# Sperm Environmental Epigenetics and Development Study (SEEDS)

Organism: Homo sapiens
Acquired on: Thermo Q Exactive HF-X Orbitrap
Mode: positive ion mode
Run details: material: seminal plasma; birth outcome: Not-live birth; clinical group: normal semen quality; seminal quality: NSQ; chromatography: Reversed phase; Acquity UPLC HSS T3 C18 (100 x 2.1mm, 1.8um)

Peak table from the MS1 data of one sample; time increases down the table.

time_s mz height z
30 88.9903 2.8e7 -
30 147.0140 2.8e7 1
30 160.9600 2.6e7 1
30 87.9936 2.6e7 -
31 102.9703 6.7e8 1
31 105.0034 6.0e8 1
31 86.9928 1.7e8 -
31 84.0808 1.3e8 1
31 158.9634 5.8e7 -
31 213.0982 4.5e7 -
31 204.1343 4.3e7 1
31 243.1087 3.8e7 -
31 261.1556 3.6e7 -
31 131.0817 3.4e7 -
34 90.9767 2.6e8 -
34 174.9381 3.5e7 -
35 200.0407 4.4e7 1
36 175.1190 1.9e9 1
36 156.0769 6.0e8 1
36 106.0499 1.7e8 -
36 110.0713 1.3e8 -
36 203.0526 8.4e7 -
37 104.1086 5.7e7 -
38 258.1100 3.4e9 1
38 239.1059 1.2e9 1
38 147.0765 5.4e8 1
38 102.0550 1.4e8 -
38 90.0550 9.2e7 -
38 184.0734 5.5e7 -
38 280.0919 3.5e7 -
38 134.0448 3.4e7 -
38 131.0533 2.8e7 -
41 203.0526 1.5e8 1
41 235.0924 1.2e8 -
41 304.1613 1.0e8 -
41 129.0659 4.8e7 -
41 204.0978 4.0e7 -
41 99.0440 2.8e7 -
41 132.0767 6.8e9 -
41 433.2040 8.6e7 -
41 133.0738 7.3e7 -
41 217.1057 7.1e7 -
41 205.0819 4.2e7 1
41 134.0810 2.8e7 -
41 276.1552 2.7e7 1
42 327.1455 1.2e8 3
42 490.2150 9.8e7 -
42 98.9842 4.8e7 -
42 264.1188 3.0e7 -
42 157.0608 2.8e7 -
43 276.1189 4.9e8 1
43 138.0550 2.7e8 1
43 186.0761 2.5e8 1
43 222.0971 2.1e8 1
43 320.1087 1.9e8 -
43 253.1294 1.1e8 1
43 144.0656 7.3e7 1
43 230.1135 4.4e7 -
43 302.0981 2.6e7 -
44 204.0867 6.2e8 1
44 249.1080 3.7e8 1
44 244.0791 2.0e8 1
44 126.0551 5.3e7 1
44 178.0711 4.4e7 1
44 96.0444 3.4e7 -
44 168.0656 3.0e7 1
45 230.0958 6.6e8 -
45 277.1029 5.0e8 1
45 186.1060 1.3e8 -
45 591.2924 4.7e7 1
46 259.0923 1.7e8 1
46 314.1578 1.6e8 3
46 394.5304 7.8e7 3
46 377.1301 6.4e7 1
46 258.1447 6.3e7 -
46 470.7335 6.0e7 -
46 118.1227 5.1e7 -
46 336.1399 4.6e7 1
46 176.1282 4.5e7 -
46 84.0444 3.8e7 -
46 296.1495 3.6e7 -
46 241.0818 3.0e7 -
46 146.1176 3.0e7 -
46 114.0914 3.0e7 -
47 158.0813 7.8e7 -
48 190.0711 3.5e7 -
49 104.1070 2.2e8 -
49 175.0238 9.5e7 -
49 158.0813 6.2e7 -
49 98.9842 3.4e7 -
49 187.0578 2.9e7 1
49 83.0128 2.9e7 -
51 277.1030 2.7e8 1
51 160.1333 1.8e8 1
51 394.8585 3.9e7 3
52 177.0395 1.2e8 1
52 215.0162 7.3e7 -
52 314.6378 5.6e7 2
53 173.0922 3.6e7 1
54 369.1875 1.0e8 3
54 553.2782 4.3e7 2
55 400.5180 6.2e7 3
55 244.0927 4.0e7 1
55 600.2740 2.7e7 -
57 118.0862 4.9e9 -
57 72.0808 6.9e8 1
57 252.0953 5.4e7 1
57 315.1660 3.0e7 1
57 140.0683 2.7e7 -
58 85.0284 4.0e7 1
59 204.1230 3.2e9 1
59 230.1134 3.7e8 1
59 72.0808 1.7e8 -
59 186.1125 1.4e8 1
59 196.0605 6.8e7 1
59 213.0869 3.3e7 1
59 195.0765 3.1e7 -
59 171.0764 2.9e7 1
60 144.1020 2.9e7 1
63 378.1505 7.7e7 1
64 104.1070 7.5e7 -
64 394.9535 5.0e7 -
64 395.2041 3.9e7 -
64 358.7750 3.4e7 -
65 358.3740 7.2e7 -
65 358.5745 6.9e7 -
65 155.0283 5.9e7 -
65 447.7159 4.8e7 2
65 447.9665 4.4e7 -
66 319.1399 1.0e8 -
67 208.0604 4.8e7 1
67 400.8459 3.5e7 3
68 139.0026 4.7e8 1
68 157.0132 1.6e8 1
68 193.0343 1.2e8 -
68 130.0216 4.7e7 1
68 87.0077 3.7e7 1
71 169.0356 1.3e9 -
71 472.6953 7.0e7 2
71 104.1070 5.9e7 -
71 361.0623 5.2e7 -
73 215.0161 1.3e9 1
73 129.0183 7.2e8 -
73 147.0288 3.0e8 -
73 187.1077 1.9e8 1
73 111.0077 1.4e8 -
73 175.0237 1.3e8 1
73 193.0343 1.2e8 1
73 308.0209 9.8e7 2
73 210.0608 5.8e7 1
73 407.0430 5.4e7 1
73 195.1108 4.1e7 -
73 258.1083 3.6e7 1
73 116.0706 3.2e7 1
74 157.0132 1.2e8 -
77 210.5975 1.0e8 2
77 262.1283 5.6e7 1
78 137.0458 7.5e8 -
79 248.1492 2.6e8 1
80 251.1243 2.9e7 -
81 177.0578 4.8e8 1
81 335.0974 4.1e8 1
81 130.0500 2.9e8 -
81 135.0108 2.0e8 1
81 306.1002 8.1e7 1
81 261.0608 5.7e7 1
81 337.1649 4.2e7 3
81 338.0879 4.0e7 2
81 111.0109 3.8e7 -
81 96.9952 2.9e7 -
83 235.0608 9.6e8 1
83 232.0524 5.9e7 1
83 236.0605 4.6e7 1
84 104.1070 6.5e7 -
85 308.1457 1.2e8 2
85 152.0319 4.2e7 1
85 84.0444 3.2e7 1
88 104.1071 6.4e7 -
88 197.0058 3.1e7 -
90 310.1396 1.1e9 1
90 259.1036 1.1e8 -
90 136.0757 5.7e7 -
91 104.1070 6.4e7 -
91 217.1183 4.9e7 -
91 110.0350 3.2e7 -
92 147.0440 2.7e8 -
92 248.1491 2.5e8 -
92 91.0543 1.7e8 1
92 95.0491 1.2e8 1
94 182.0811 1.1e10 1
94 136.0758 2.3e9 1
94 165.0547 2.0e9 1
94 123.0441 1.1e9 1
94 119.0492 5.6e8 1
94 91.0543 3.0e8 1
94 137.0791 2.1e8 1
94 121.0649 9.6e7 1
94 124.0475 8.1e7 1
94 363.1548 7.4e7 1
94 137.0598 4.7e7 1
94 118.0652 3.9e7 -
94 103.0543 3.3e7 1
94 183.0785 3.2e7 1
94 109.0649 2.6e7 1
95 107.0491 3.0e7 1
96 91.0543 2.5e8 1
96 148.0475 3.6e7 1
97 204.0632 3.5e7 1
102 365.1673 7.3e7 2
102 104.1070 4.9e7 -
102 200.1282 2.9e7 1
103 113.0346 1.3e9 1
103 267.0586 3.4e8 1
103 245.0768 2.9e8 1
103 443.2067 8.2e7 2
103 288.2028 3.8e7 -
105 132.1019 6.6e9 1
106 86.0964 1.9e9 1
107 86.0965 1.5e9 1
107 132.0994 7.3e7 1
107 132.0988 6.3e7 1
108 86.0965 1.2e9 1
108 133.1054 3.0e8 1
108 235.0608 8.0e7 1
108 448.2038 4.6e7 1
113 133.1052 5.2e8 1
113 154.0839 1.0e8 1
115 132.1018 7.4e9 1
115 86.0964 1.3e9 -
116 86.0965 1.0e9 -
117 104.1070 3.5e7 -
122 104.1071 3.0e7 -
128 104.1071 3.6e7 -
130 218.1387 5.1e8 1
134 331.1611 3.8e8 2
139 104.1070 3.0e7 -
140 364.1563 7.2e7 3
143 365.6593 1.0e8 2
146 395.6825 5.2e8 2
146 372.6671 7.0e7 2
146 387.1813 6.1e7 2
146 387.4322 4.4e7 -
148 359.6722 1.4e8 2
148 359.9227 9.8e7 -
148 479.2274 4.9e7 3
148 132.1020 4.5e7 -
152 132.1020 4.0e7 -
153 168.0632 1.1e8 1
153 104.1071 2.6e7 -
155 267.1500 3.4e7 2
155 86.0601 3.2e7 -
156 259.6320 9.8e7 -
158 331.1611 1.3e8 2
159 413.4449 1.1e8 2
159 413.6955 9.5e7 -
159 551.2589 2.7e7 -
166 395.6825 1.9e8 2
169 406.9592 2.8e7 2
170 262.1648 8.8e7 1
173 424.1932 2.1e8 2
178 253.1182 1.2e8 -
183 324.1533 8.0e8 2
183 647.2998 4.2e7 -
186 167.0564 2.7e7 -
191 249.0765 6.6e7 1
194 267.1338 1.1e8 -
195 437.7144 3.8e7 2
195 437.9651 3.5e7 -
200 120.0801 8.8e7 1
200 195.1234 5.7e7 -
201 167.0895 7.8e8 1
202 166.0862 7.8e9 1
202 120.0808 3.5e9 1
202 167.0895 7.0e8 1
202 188.0682 1.6e8 1
202 131.0492 8.4e7 1
202 107.0492 7.1e7 -
202 91.0542 3.8e7 1
202 247.1287 3.0e7 -
203 103.0543 3.9e8 1
208 246.1448 2.9e7 -
211 166.0726 3.0e7 -
213 167.0564 2.9e7 -
216 486.4764 4.2e8 -
216 486.2259 4.1e8 2
216 431.9698 2.8e8 2
216 432.2204 2.6e8 -
216 575.6242 1.5e8 3
216 647.9655 1.1e8 3
216 432.7217 4.1e7 -
216 504.2466 3.3e7 3
217 320.1570 5.0e7 -
226 232.1543 1.8e9 1
226 492.2326 7.5e7 2
226 492.4833 7.4e7 1
227 311.1235 2.9e8 -
228 249.0764 2.8e8 1
228 191.0735 1.0e8 1
228 274.1647 4.8e7 -
228 205.0890 2.8e7 1
230 486.7222 3.5e7 -
230 486.4716 3.4e7 2
234 412.9775 6.0e8 2
234 413.2279 5.4e8 -
236 245.6473 1.0e9 2
236 247.1287 1.5e8 1
239 429.1222 4.3e7 -
243 413.4743 3.0e7 -
244 398.4739 1.3e9 2
244 398.7238 1.1e9 -
247 164.9846 2.9e7 -
249 116.9860 2.8e7 -
250 280.1372 2.6e7 1
252 269.2223 5.9e7 2
256 449.8882 2.2e8 3
256 674.3290 4.5e7 -
258 181.0721 4.8e7 -
259 552.7625 6.1e7 -
260 468.8955 3.6e8 3
260 702.8397 6.4e7 2
260 609.8075 3.2e7 2
262 460.2401 1.9e8 1
263 409.5547 1.8e9 3
263 613.8282 3.4e8 2
263 337.5293 3.0e8 3
263 505.7909 5.9e7 2
265 462.4815 3.1e7 2
265 462.7322 2.7e7 -
266 449.8881 3.3e7 3
267 468.8954 9.0e7 3
267 639.7944 4.5e7 -
268 205.0972 1.1e9 1
268 188.0706 1.1e9 1
268 520.0146 1.2e8 -
268 519.7639 1.2e8 2
268 146.0601 7.7e7 -
268 416.0122 4.9e7 -
268 144.0809 4.4e7 -
268 159.0918 3.8e7 -
268 118.0652 3.7e7 -
270 229.1546 3.4e7 -
271 552.5042 1.4e8 -
271 552.2536 1.3e8 2
271 668.3052 6.4e7 2
271 541.7727 4.5e7 -
271 541.5220 4.2e7 -
271 398.7191 4.0e7 -
271 398.9698 3.4e7 -
271 736.0022 2.8e7 -
274 230.1579 4.5e7 -
274 116.9859 2.8e7 -
276 116.0706 7.2e7 -
277 432.2089 8.8e8 1
277 235.5815 7.0e7 -
277 454.1908 4.3e7 -
278 343.6300 3.0e7 2
280 229.1547 1.1e9 1
280 116.0707 1.1e8 1
280 244.1543 7.0e7 -
280 251.1365 4.1e7 -
280 276.1805 4.0e7 -
281 445.2167 5.4e7 -
284 452.9150 6.6e7 -
284 251.1365 4.7e7 1
287 517.2506 2.5e8 -
287 517.0000 2.4e8 2
287 517.7514 7.2e7 -
287 688.9974 5.2e7 3
287 414.0016 4.0e7 -
287 414.2020 2.6e7 -
288 188.0707 5.3e7 -
290 522.6670 8.1e7 -
290 653.0820 6.4e7 2
290 522.8675 6.2e7 -
290 522.4665 5.8e7 -
290 652.8313 4.8e7 2
290 523.0680 3.2e7 -
291 380.6953 1.1e8 -
294 370.8562 7.8e8 3
297 246.1699 5.6e8 1
297 517.4969 2.8e7 -
297 517.2464 2.7e7 2
298 149.0123 2.8e7 -
300 164.9845 3.4e7 -
301 261.1444 5.0e7 -
303 395.1949 1.7e8 1
303 395.8627 3.5e7 -
303 592.2892 3.1e7 -
304 366.1843 3.3e8 3
310 642.7289 5.7e7 1
310 642.9292 5.2e7 -
310 642.5284 3.5e7 1
310 535.7752 3.2e7 3
310 643.1297 3.2e7 -
310 535.9423 2.9e7 -
312 460.2407 2.1e8 2
312 460.4912 2.1e8 -
312 613.3186 8.4e7 3
312 460.9924 3.9e7 -
315 261.1444 3.0e8 -
